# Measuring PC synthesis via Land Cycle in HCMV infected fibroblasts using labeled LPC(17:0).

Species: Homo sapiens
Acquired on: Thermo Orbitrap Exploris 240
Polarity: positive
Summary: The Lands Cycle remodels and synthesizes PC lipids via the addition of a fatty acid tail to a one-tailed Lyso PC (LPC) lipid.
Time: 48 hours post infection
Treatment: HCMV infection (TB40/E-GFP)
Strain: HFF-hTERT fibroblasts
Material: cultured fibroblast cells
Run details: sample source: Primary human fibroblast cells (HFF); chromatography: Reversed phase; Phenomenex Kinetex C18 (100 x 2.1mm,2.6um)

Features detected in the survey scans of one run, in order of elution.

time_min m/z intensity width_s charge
2.73 915.326 3.6e5 10 -
2.75 431.124 1.5e5 12 -
2.75 277.180 1.1e5 14 -
2.77 353.269 8.3e4 13 -
2.78 770.599 2.8e5 14 -
2.78 274.094 1.6e5 12 -
2.78 803.078 1.5e5 6 -
2.79 452.103 1.7e5 16 -
2.80 933.275 1.3e5 4 -
2.80 612.504 1.1e5 6 -
2.81 1425.366 1.6e5 4 -
2.81 622.176 1.5e5 4 -
2.81 223.064 1.3e5 4 -
2.81 449.121 1.2e5 8 -
2.82 395.798 1.9e5 14 -
2.82 230.248 1.1e5 8 -
2.82 900.307 9.6e4 9 -
2.83 735.091 1.2e5 9 -
2.83 1232.324 1.1e5 10 -
2.83 855.021 1.1e5 6 -
2.83 996.255 1.0e5 10 -
2.83 516.243 1.0e5 20 -
2.83 685.564 9.1e4 6 -
2.84 409.187 1.2e5 7 -
2.85 237.185 3.4e5 25 -
2.85 1066.298 3.2e5 25 -
2.85 533.144 9.8e4 4 -
2.85 489.225 8.6e4 11 -
2.85 952.228 8.4e4 4 -
2.86 790.589 9.3e5 21 -
2.86 914.323 5.1e5 28 -
2.86 756.620 1.8e5 16 -
2.86 595.477 1.3e5 10 -
2.86 441.362 1.2e5 9 -
2.86 609.457 1.1e5 9 -
2.86 381.167 8.3e4 11 -
2.87 404.311 1.4e5 5 2
2.88 1381.344 1.3e5 15 -
2.88 251.201 1.2e5 13 -
2.88 1424.368 9.2e4 11 -
2.89 440.358 3.8e5 14 -
2.89 791.592 3.4e5 25 1
2.89 870.297 2.6e5 18 -
2.89 769.177 1.1e5 9 -
2.89 757.623 9.4e4 11 -
2.89 739.593 8.9e4 8 -
2.90 390.170 2.1e5 22 -
2.90 688.199 8.9e4 4 -
2.91 235.169 3.2e5 35 -
2.93 807.132 1.3e5 15 -
2.93 699.544 8.7e4 8 -
2.93 219.174 8.2e4 19 -
2.93 711.014 8.1e4 6 -
2.94 386.161 3.2e5 26 -
2.94 387.285 1.4e5 8 -
3.01 726.536 1.2e5 14 1
3.02 332.331 5.3e5 30 1
3.02 840.568 1.3e5 21 1
3.02 884.594 9.6e4 8 -
3.02 451.314 8.9e4 23 -
3.08 407.288 8.4e4 9 -
3.08 387.165 8.2e4 16 -
3.09 200.201 4.1e5 26 -
3.09 796.542 2.6e5 23 1
3.10 357.147 1.6e5 30 -
3.12 487.216 8.9e4 20 -
3.13 712.557 1.1e5 24 1
3.15 491.168 9.3e4 15 -
3.16 259.154 8.0e5 23 -
3.16 384.208 4.9e5 23 -
3.16 346.188 1.6e5 26 -
3.16 753.519 1.5e5 18 -
3.16 363.228 8.4e4 18 -
3.18 708.490 4.6e5 26 1
3.18 486.212 3.3e5 24 -
3.18 469.186 1.8e5 18 -
3.18 201.204 8.9e4 25 -
3.19 251.143 1.1e5 25 -
3.20 380.280 9.7e4 16 -
3.21 301.141 1.8e5 22 1
3.21 260.157 1.3e5 20 -
3.21 424.819 9.5e4 14 -
3.22 462.343 7.2e5 11 -
3.22 1027.227 6.9e5 26 1
3.22 345.185 5.5e5 28 -
3.22 664.463 5.2e5 25 1
3.22 752.516 4.1e5 23 -
3.22 848.631 3.1e5 21 1
3.22 1106.365 1.8e5 11 1
3.22 267.172 1.5e5 21 -
3.22 378.249 1.4e5 20 -
3.22 413.319 1.3e5 13 -
3.22 433.332 1.1e5 28 -
3.22 268.263 9.6e4 26 -
3.22 279.159 9.5e4 19 -
3.22 842.657 9.2e4 14 -
3.23 367.167 8.3e4 22 -
3.27 620.437 6.0e5 21 1
3.27 871.300 2.5e5 14 1
3.27 463.346 1.6e5 16 -
3.27 642.167 9.8e4 25 1
3.28 636.208 1.0e6 23 1
3.28 849.117 1.7e5 19 1
3.30 641.163 2.5e5 25 -
3.32 619.181 1.1e5 23 1
3.32 638.213 9.7e4 23 1
3.33 399.251 2.9e5 23 1
3.33 577.414 1.8e5 22 1
3.36 576.411 5.4e5 22 -
3.36 532.384 4.2e5 23 1
3.36 448.327 1.7e5 3 -
3.37 417.336 1.3e5 37 -
3.41 282.279 1.6e5 34 1
3.42 468.308 1.4e5 31 -
3.48 488.358 2.4e5 26 1
3.48 279.232 1.6e5 40 -
3.51 500.277 1.4e5 36 -
3.52 444.332 1.6e5 24 1
3.53 277.216 1.2e5 37 -
3.57 371.163 1.9e5 35 -
3.64 288.922 1.4e5 113 -
3.69 356.280 1.9e5 26 -
3.69 876.136 1.2e5 55 -
3.69 330.337 1.2e5 33 -
3.71 853.129 1.6e5 29 -
3.73 400.306 2.1e5 27 -
3.74 906.673 1.0e5 25 -
3.76 807.132 3.5e5 32 1
3.76 769.175 2.6e5 28 1
3.89 1041.159 1.2e5 36 -
3.91 921.116 1.2e5 26 1
3.93 1220.272 1.1e5 28 -
3.96 403.233 9.8e5 18 -
3.96 449.347 1.6e5 22 2
3.96 495.328 1.4e5 31 -
3.96 457.861 1.3e5 18 2
3.96 505.356 9.7e4 9 -
3.96 490.337 9.1e4 7 -
3.97 329.160 3.2e5 17 1
3.99 404.236 2.5e5 16 -
4.00 425.215 6.6e5 18 1
4.00 494.324 4.7e5 40 -
4.00 859.146 2.2e5 30 1
4.00 1068.179 1.3e5 32 -
4.00 790.214 9.6e4 12 -
4.02 870.297 7.2e5 28 1
4.02 1214.313 6.4e5 29 -
4.02 794.167 2.2e5 30 -
4.02 1219.269 1.7e5 28 -
4.02 329.211 9.7e4 14 -
4.05 854.133 9.7e4 28 1
4.06 501.381 9.4e4 23 -
4.10 1215.316 4.2e5 29 1
4.10 504.353 3.4e5 14 -
4.10 442.358 2.0e5 17 2
4.10 634.453 1.6e5 12 -
4.10 491.374 1.4e5 15 2
4.10 590.426 1.4e5 16 1
4.10 402.358 1.3e5 16 -
4.10 900.735 1.3e5 8 -
4.10 500.879 1.3e5 21 -
4.10 856.281 1.3e5 29 1
4.10 964.715 1.1e5 8 1
4.10 678.479 1.1e5 14 1
4.10 722.505 1.1e5 15 1
4.10 302.305 1.0e5 23 -
4.16 606.377 1.0e5 20 -
4.17 522.319 1.4e5 19 -
4.18 363.197 8.7e4 13 -
4.21 524.275 6.5e5 17 1
4.21 546.257 2.7e5 19 -
4.21 568.340 1.2e5 20 -
4.21 546.400 1.1e5 16 1
4.21 1051.188 1.0e5 13 -
4.23 503.296 4.9e5 16 -
4.23 548.275 4.5e5 17 -
4.23 986.209 2.9e5 13 -
4.23 570.257 1.5e5 19 -
4.23 1045.171 1.3e5 13 -
4.23 362.277 1.3e5 18 -
4.24 1063.342 3.1e5 13 -
4.24 486.881 1.3e5 5 -
4.24 776.573 1.1e5 11 -
4.24 509.392 8.6e4 15 -
4.24 372.347 8.4e4 16 -
4.25 544.340 4.0e5 20 1
4.25 1000.178 1.6e5 11 -
4.26 385.274 3.5e5 17 -
4.26 643.435 8.9e4 13 2
4.26 987.212 8.4e4 15 -
4.27 1062.339 4.6e5 13 -
4.27 982.256 1.1e5 13 -
4.28 1254.381 2.1e5 12 1
4.28 520.395 1.9e5 8 2
4.28 1191.215 1.4e5 13 1
4.28 482.324 1.1e5 25 -
4.28 1233.200 9.8e4 14 -
4.29 361.274 4.7e5 19 -
4.29 999.174 2.5e5 14 -
4.29 385.179 2.2e5 18 -
